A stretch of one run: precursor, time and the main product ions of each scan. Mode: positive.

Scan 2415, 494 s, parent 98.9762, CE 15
strong (>30%): 50.4152 52.6969 92.5875

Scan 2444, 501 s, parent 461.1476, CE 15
strong (>30%): 269.1288 275.8174 461.1472
medium (5-30%): 124.8659 222.1349 252.8085 270.1340 312.7569 322.9735 351.1722 363.1765 381.1868 416.9538 448.1332

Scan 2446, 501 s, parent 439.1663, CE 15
strong (>30%): 54.9638 192.0433 262.9818 264.0595 264.0640 341.0905
medium (5-30%): 62.0182 159.8279 181.1984 243.1170 290.9561 341.0967 343.4049 403.0801

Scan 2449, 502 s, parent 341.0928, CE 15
strong (>30%): 114.9369 137.9202 161.0042 182.1499 190.8892 192.0419 203.1208 207.1848 231.9677 261.7477 278.3196 282.2651 311.0607 321.9946

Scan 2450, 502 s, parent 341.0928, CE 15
strong (>30%): 112.0782 124.0759 137.0931 157.0699 176.1747 192.0410 227.9204 243.1198 279.7975 286.3113 312.7414 321.8130 330.9814 334.0829

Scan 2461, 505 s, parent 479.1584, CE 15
strong (>30%): 52.9198 66.0984 107.9444 241.2863 410.4998 479.1573
medium (5-30%): 61.8951 88.0361 92.0770 100.8818 124.9174 132.8850 334.8746 469.4385

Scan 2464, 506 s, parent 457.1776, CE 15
strong (>30%): 261.1279 359.2016 394.3689 401.7988
medium (5-30%): 53.9519 94.9044 161.1293 198.1695 201.9337 253.9102 269.1290 279.1161 360.2037 416.2097

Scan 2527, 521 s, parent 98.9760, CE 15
strong (>30%): 84.0072 84.9991
medium (5-30%): 60.2403 64.7974 72.4002 74.2106 81.4135 82.5642 95.1773 97.0826

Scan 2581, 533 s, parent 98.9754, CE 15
strong (>30%): 51.9853 57.9141 62.0782 62.9764 64.9172 65.9212 74.1087 80.9872 87.0506 89.9826
medium (5-30%): 78.0296 87.9129 90.9837 96.0701

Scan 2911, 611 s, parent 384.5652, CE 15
strong (>30%): 60.8969 68.0393 68.9086 83.1119 88.0567 104.9332 107.9413 159.8735 166.0098 191.9428 277.2935 325.3269 329.7015 373.9927

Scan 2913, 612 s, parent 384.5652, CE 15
strong (>30%): 136.0631 176.9966 186.9163 275.1830
medium (5-30%): 85.0643 96.0557 114.0383 129.8332 149.0967 166.0194 265.0045 268.0118 284.2553 305.9837

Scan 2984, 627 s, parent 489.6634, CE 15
strong (>30%): 76.0813 136.0623 227.2129 261.1268 464.3930
medium (5-30%): 108.9287 119.0350 135.9989 141.8446 170.8904 239.1379 373.1803 417.4750 456.1807

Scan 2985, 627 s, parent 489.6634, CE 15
strong (>30%): 136.0624 261.1273
medium (5-30%): 70.9707 88.0697 112.0784 137.0558 137.0636 184.0973 195.9662 261.7350 330.0600 346.8604 357.1392 430.7926

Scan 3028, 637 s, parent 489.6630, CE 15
strong (>30%): 60.9341 69.0073 132.0472 143.8640 218.8414 228.2690 238.2080 243.9451 261.1263 261.1323 404.0835 416.8976 441.3013 462.3869

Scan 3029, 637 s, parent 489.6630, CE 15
strong (>30%): 136.0634
medium (5-30%): 88.0229 176.9958 253.2504 261.1222 261.1290 312.0539 352.8743 380.0898 403.0105 428.0301 428.0456 433.8897 469.2037

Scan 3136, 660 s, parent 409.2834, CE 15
strong (>30%): 79.9841 83.9933 200.0727 209.1698 226.1828 256.8737 323.3041 325.8252 325.9480 338.6993 355.0078 365.1902 368.1353 385.4483

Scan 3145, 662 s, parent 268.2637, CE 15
strong (>30%): 91.0923 103.9854 141.0508 235.8337 240.2325 268.2626
medium (5-30%): 63.9493 83.9051 113.0542 129.1269 214.8718 238.9641 258.2325 258.8246

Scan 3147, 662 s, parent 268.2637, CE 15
strong (>30%): 268.2644
medium (5-30%): 134.0739 142.0764 151.1219 211.2104 240.2328 242.1155

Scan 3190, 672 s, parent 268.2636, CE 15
strong (>30%): 268.2648
medium (5-30%): 67.0546 70.0658 83.9009 91.9381 210.1857 213.0374 213.1755 227.2770 240.2315 253.1124 262.8521

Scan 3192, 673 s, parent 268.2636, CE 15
strong (>30%): 109.1013 240.0432
medium (5-30%): 96.9941 128.0612 185.0326 224.2318 225.2634 253.0937 268.2625

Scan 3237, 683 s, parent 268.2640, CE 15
strong (>30%): 54.9356 63.0493 87.9281 91.9744 92.0503 99.9333 114.0986 125.8988 165.8409 173.8500 179.9767 201.7799 202.8615 268.2609

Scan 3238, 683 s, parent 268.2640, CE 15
strong (>30%): 264.0708 268.2628
medium (5-30%): 79.9731 108.9944 131.0879 144.0937 157.0330 168.1396 203.1260 205.0137 212.8909 248.8696 250.0755 255.9599

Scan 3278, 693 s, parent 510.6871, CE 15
strong (>30%): 54.0511 91.9953 97.0387 136.0630 217.1399 247.8473 261.1290 269.2755 280.1763 288.0579 300.3401 317.8900 364.2689 442.7910

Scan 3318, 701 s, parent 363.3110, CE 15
strong (>30%): 65.0423 76.0978 86.9963 114.0075 126.9487 133.8940 146.8959 188.1089 240.2336 241.2049 319.0266 330.2564 356.7678 358.0176

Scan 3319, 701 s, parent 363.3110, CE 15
strong (>30%): 59.9986 127.1477 140.9184 170.1978 230.7886 240.1051 270.8936 291.7655 307.2198 322.2241
medium (5-30%): 240.2296 289.9978 307.2697 325.2995

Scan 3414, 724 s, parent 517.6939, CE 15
strong (>30%): 114.0379 136.0620 261.1286 363.1223 491.3357 496.3167 504.7450
medium (5-30%): 64.8901 119.0181 160.1433 302.3233 317.6711 459.7764 489.8848

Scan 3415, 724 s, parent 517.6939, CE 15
strong (>30%): 136.0626 261.1254 379.1614
medium (5-30%): 113.0591 147.0435 184.0990 213.9515 229.1073 275.7976 357.3123 381.2519 421.2137 429.9871 439.7356

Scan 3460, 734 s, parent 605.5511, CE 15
strong (>30%): 53.9866 151.1738 247.2070 264.2695 374.2074 462.2473 605.5489
medium (5-30%): 165.8483 310.2036 334.9730 440.0070 487.4547 555.2767 592.1359

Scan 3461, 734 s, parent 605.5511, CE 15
strong (>30%): 605.5459 605.5571
medium (5-30%): 193.0400 235.1642 264.2703 265.2718 270.2636 283.2798 380.2659 470.9019 497.0046 503.1977 507.6909 572.9946

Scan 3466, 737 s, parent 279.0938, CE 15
strong (>30%): 201.0478 279.0962
medium (5-30%): 95.0068 121.0285 154.0782 171.0352 173.0517 176.0622 202.0467 202.0531 217.2147 257.0728
weak (<5%): 145.0232 224.1704

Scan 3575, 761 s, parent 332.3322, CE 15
strong (>30%): 93.0958 240.2673 243.9635 268.7817 275.7201 295.8913 332.3365
medium (5-30%): 117.8482 119.0872 120.0902 181.0880 299.8065 320.1368 329.0592

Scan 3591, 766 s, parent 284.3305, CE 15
strong (>30%): 284.3322
medium (5-30%): 108.9831 173.1780 240.1821
weak (<5%): 71.0628 73.9657 107.0126 114.9955 122.0550 184.8474 220.7634 226.2158 261.2849 271.1266

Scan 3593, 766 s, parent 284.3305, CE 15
strong (>30%): 284.3318
medium (5-30%): 154.9799
weak (<5%): 102.0919 132.0769 149.0691 155.0836 186.8118 241.1530 254.9801 255.1831 258.0775 269.1508

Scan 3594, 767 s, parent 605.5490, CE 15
strong (>30%): 264.2676 605.5494
medium (5-30%): 84.0573 236.9259 252.2703 257.1892 265.2537 265.2709 323.0866 383.1374 502.0754 539.4496 553.8184 603.8738

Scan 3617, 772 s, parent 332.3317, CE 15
strong (>30%): 332.3346
medium (5-30%): 70.0158 119.0859 175.0744 201.0055 204.0742 214.2575 215.1291 240.2661 255.8808 276.1446 293.9919 317.7281 322.8311

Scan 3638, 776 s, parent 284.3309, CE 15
strong (>30%): 284.3319
weak (<5%): 50.9282 53.9935 57.9235 76.8883 85.1212 118.0690 161.9504 168.8926 191.2331 192.9858 199.1332 207.9980 275.1385

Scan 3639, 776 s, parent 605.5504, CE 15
strong (>30%): 264.2719 605.5467
medium (5-30%): 137.0661 197.7795 247.2426 264.2614 265.2758 277.8194 282.2756 317.2051 319.8040 423.3016 491.3378 554.2824

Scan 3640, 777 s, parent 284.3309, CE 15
strong (>30%): 284.3305
medium (5-30%): 179.0473
weak (<5%): 145.0739 149.0801 183.1732 200.2048 203.1484 240.2396 260.1170 268.3012

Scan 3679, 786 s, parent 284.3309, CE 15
strong (>30%): 284.3313
medium (5-30%): 221.1946
weak (<5%): 59.0535 67.0833 74.9808 75.9434 96.0008 103.1044 115.0459 127.1156 163.0643 178.0504 206.9503 253.9330

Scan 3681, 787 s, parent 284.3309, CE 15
strong (>30%): 284.3314
weak (<5%): 72.9190 89.0405 98.9344 110.0053 117.0933 127.0540 140.1734 159.0939 177.0692 202.1646 225.2046 226.1195 251.1584

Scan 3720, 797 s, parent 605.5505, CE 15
strong (>30%): 264.2705 605.5491
medium (5-30%): 96.0590 98.8890 109.1024 193.1954 252.2708 253.2725 265.2739 282.2807 341.0895 376.7188 415.7272 438.4018

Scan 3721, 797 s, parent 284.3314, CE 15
strong (>30%): 284.3311
weak (<5%): 56.9061 60.0818 122.0780 203.1324 204.8992 227.7796 241.1074

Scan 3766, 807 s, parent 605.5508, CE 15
strong (>30%): 264.2691 605.5509
medium (5-30%): 370.1846 375.9599
weak (<5%): 70.0744 81.0690 252.2685 282.2765 343.1019 354.1528 475.0297 547.2728 572.9073 589.4680

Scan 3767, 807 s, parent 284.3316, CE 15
strong (>30%): 284.3311
medium (5-30%): 168.0775
weak (<5%): 74.9676 110.1064 121.8307 136.0752 150.9352 192.1790 218.1864 240.2295 255.9027

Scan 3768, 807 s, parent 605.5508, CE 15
strong (>30%): 264.2683 605.5465 605.5568
medium (5-30%): 109.1033 153.1270 191.2310 219.2104 252.2682 265.2679 282.2766 308.1150 360.2052 471.3650 586.5922

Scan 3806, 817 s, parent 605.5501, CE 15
strong (>30%): 264.2683 605.5502
medium (5-30%): 69.0699 97.1057 223.9501 265.2650 265.2740 311.3828 410.2088 417.1969 418.9820 459.3119 460.0026 519.1640

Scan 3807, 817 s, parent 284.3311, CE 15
strong (>30%): 284.3308
medium (5-30%): 95.0523 116.0634 184.1152
weak (<5%): 63.9084 161.0836 170.9488 180.9410 203.9055 212.1425 237.1813 270.1801

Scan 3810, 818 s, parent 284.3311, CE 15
strong (>30%): 284.3315
medium (5-30%): 168.1739
weak (<5%): 81.9430 129.8681 150.9329 161.0577 190.1551 245.1358

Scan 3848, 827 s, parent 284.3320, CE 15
strong (>30%): 284.3325
medium (5-30%): 233.9936
weak (<5%): 64.8993 88.0764 120.9197 158.0122 164.8808 184.0892 198.1336 202.1437 213.2515 266.2578 266.8190 270.0984

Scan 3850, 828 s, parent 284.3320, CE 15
strong (>30%): 284.3304
medium (5-30%): 196.0555 240.2335
weak (<5%): 118.1005 135.0977 152.8718 155.0582 167.8567 173.0180 210.1355 242.1185 242.8926

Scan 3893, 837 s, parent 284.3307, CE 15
strong (>30%): 151.0970 284.3332
medium (5-30%): 56.9578 73.0093 76.9140 111.0775 137.9894 150.9930 157.1618 186.0419 186.1074 235.0567 251.0807 270.1559

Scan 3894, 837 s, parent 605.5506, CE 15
strong (>30%): 264.2701 605.5491
medium (5-30%): 54.9066 101.0320 192.0422 264.0656 265.2724 327.0779 341.0920 440.1007
weak (<5%): 95.0852 342.0956 382.3859 564.0837

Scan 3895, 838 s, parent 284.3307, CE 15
strong (>30%): 284.3325
medium (5-30%): 136.0727 142.0779 189.1550
weak (<5%): 83.9213 150.0790 211.2042

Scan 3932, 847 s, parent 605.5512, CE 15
strong (>30%): 264.2704 605.5535
medium (5-30%): 67.0537 95.0856 114.0369 252.2689 265.2696 282.2802 341.0912 387.3364 488.5052 552.3402 587.6004 593.2462

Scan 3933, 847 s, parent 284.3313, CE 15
strong (>30%): 284.3312
medium (5-30%): 117.0915 136.0752 144.8318 151.0260 151.1461 191.8150 206.2469 246.9010 270.2456 273.8814
weak (<5%): 142.0521 160.0928 214.1917

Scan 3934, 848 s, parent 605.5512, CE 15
strong (>30%): 264.2675 605.5534
medium (5-30%): 265.2593 265.2723 282.2790 341.0924 534.2457 587.2443 591.4586
weak (<5%): 67.0538 92.0561 252.2670 282.2865 341.3597

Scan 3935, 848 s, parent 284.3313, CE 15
strong (>30%): 131.9035 284.3334
medium (5-30%): 179.0827 183.1220
weak (<5%): 103.0564 131.9512 142.0805 209.1814 225.0985

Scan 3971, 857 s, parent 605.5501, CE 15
strong (>30%): 264.2669 605.5502
medium (5-30%): 149.1333 192.0436 252.2704 264.0631 265.2677 265.2738 281.2516 283.2844 334.2378 341.0940 526.6161 555.3387

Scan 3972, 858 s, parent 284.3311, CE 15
strong (>30%): 228.9945 284.3317
medium (5-30%): 105.0695 160.1079 174.8332 188.1232 216.2012 227.2021 239.9316 256.9395 257.8610

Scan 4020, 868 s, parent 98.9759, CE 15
strong (>30%): 63.0675 69.9452 72.0445 75.8951 78.8970 82.9211 82.9894 89.0196 95.9305
medium (5-30%): 53.9001 55.0502 67.9864 80.0154 94.0861

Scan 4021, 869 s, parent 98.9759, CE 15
strong (>30%): 53.4995 53.5747 93.8600

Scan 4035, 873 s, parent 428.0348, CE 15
strong (>30%): 53.9325 54.9665 61.9124 76.9251 84.9636 146.0019 147.1264 178.9057 202.1524 207.2050 242.2141 298.7930 326.7357 344.7122

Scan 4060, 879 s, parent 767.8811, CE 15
strong (>30%): 261.1275 270.9826
medium (5-30%): 51.9780 76.0296 76.9358 94.0056 143.8613 177.1341 187.7958 218.2619 233.9824 267.7507 353.8831 613.7316

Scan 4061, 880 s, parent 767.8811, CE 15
strong (>30%): 261.1263
medium (5-30%): 132.0479 136.0640 159.0596 163.2057 262.1260 263.1209 330.0584 428.0392 534.0686 552.1447 597.0426 643.9393 767.8868

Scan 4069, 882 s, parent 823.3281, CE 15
strong (>30%): 55.9849 64.0158 66.9706 69.9086 81.0574 115.9638 130.1173 134.0851 149.8367 202.8728 214.0747 292.3021 472.7700 788.7592

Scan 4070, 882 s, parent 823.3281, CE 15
strong (>30%): 98.8649 207.9099 326.1610 345.1005 440.8031 487.6880 609.6449 650.9800 685.7117 754.2461 758.7378 776.6188 796.2921 811.4164

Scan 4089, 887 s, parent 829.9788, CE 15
strong (>30%): 73.8882 82.0121 93.0485 96.9725 97.1235 108.8633 117.8715 261.7302 362.7718 698.7596 742.0681 823.0278 824.7856
medium (5-30%): 244.8689

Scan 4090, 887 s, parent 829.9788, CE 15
strong (>30%): 240.8699 287.9821 325.7924 416.0350 477.3280 518.7643 613.7368 690.3051 729.9091 776.2759 793.8660 805.1618 805.6680 806.5580

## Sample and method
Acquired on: Waters SYNAPT G2-S
